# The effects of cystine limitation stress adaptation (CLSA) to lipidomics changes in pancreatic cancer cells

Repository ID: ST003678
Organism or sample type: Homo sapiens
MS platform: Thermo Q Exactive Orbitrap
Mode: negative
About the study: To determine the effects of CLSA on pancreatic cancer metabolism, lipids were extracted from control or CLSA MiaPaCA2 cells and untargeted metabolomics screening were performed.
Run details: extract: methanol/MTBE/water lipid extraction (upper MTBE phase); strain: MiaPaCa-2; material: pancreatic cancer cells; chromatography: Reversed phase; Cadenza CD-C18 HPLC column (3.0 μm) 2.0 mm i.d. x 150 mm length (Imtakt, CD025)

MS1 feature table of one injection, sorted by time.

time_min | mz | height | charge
27.65 | 844.954 | 8.7e4 | -
27.65 | 593.957 | 6.0e4 | -
27.67 | 1347.933 | 2.3e5 | 1
27.67 | 311.975 | 9.1e4 | -
27.67 | 946.756 | 6.6e4 | 1
27.67 | 1140.362 | 6.1e4 | -
27.70 | 738.506 | 6.6e4 | 2
27.73 | 902.565 | 1.2e5 | -
27.79 | 1387.963 | 2.1e5 | 1
27.79 | 719.499 | 1.2e5 | -
27.79 | 706.491 | 7.7e4 | -
27.82 | 232.932 | 1.1e5 | -
27.82 | 248.961 | 1.1e5 | -
27.82 | 229.938 | 5.8e4 | -
27.90 | 1093.897 | 6.2e4 | -
27.94 | 726.506 | 3.3e5 | 2
27.96 | 713.499 | 4.1e5 | 2
27.96 | 700.491 | 2.3e5 | 2
27.96 | 1067.882 | 8.7e4 | -
28.00 | 951.774 | 1.2e5 | 1
28.04 | 925.756 | 1.6e5 | 1
28.07 | 285.001 | 6.9e4 | -
28.07 | 399.010 | 5.3e4 | -
28.11 | 927.772 | 3.1e5 | 1
28.11 | 190.929 | 2.5e5 | -
28.11 | 248.961 | 1.4e5 | -
28.11 | 187.943 | 9.7e4 | -
28.11 | 189.041 | 6.7e4 | -
28.11 | 331.023 | 6.0e4 | -
28.11 | 299.016 | 5.8e4 | -
28.11 | 267.968 | 5.5e4 | -
28.13 | 875.742 | 4.7e5 | 1
28.13 | 901.757 | 4.6e5 | 1
28.13 | 203.057 | 8.5e4 | -
28.13 | 1389.978 | 8.3e4 | 1
28.13 | 317.007 | 6.2e4 | -
28.13 | 381.020 | 5.7e4 | -
28.16 | 849.726 | 1.8e5 | -
28.16 | 161.047 | 1.5e5 | -
28.16 | 232.932 | 1.2e5 | -
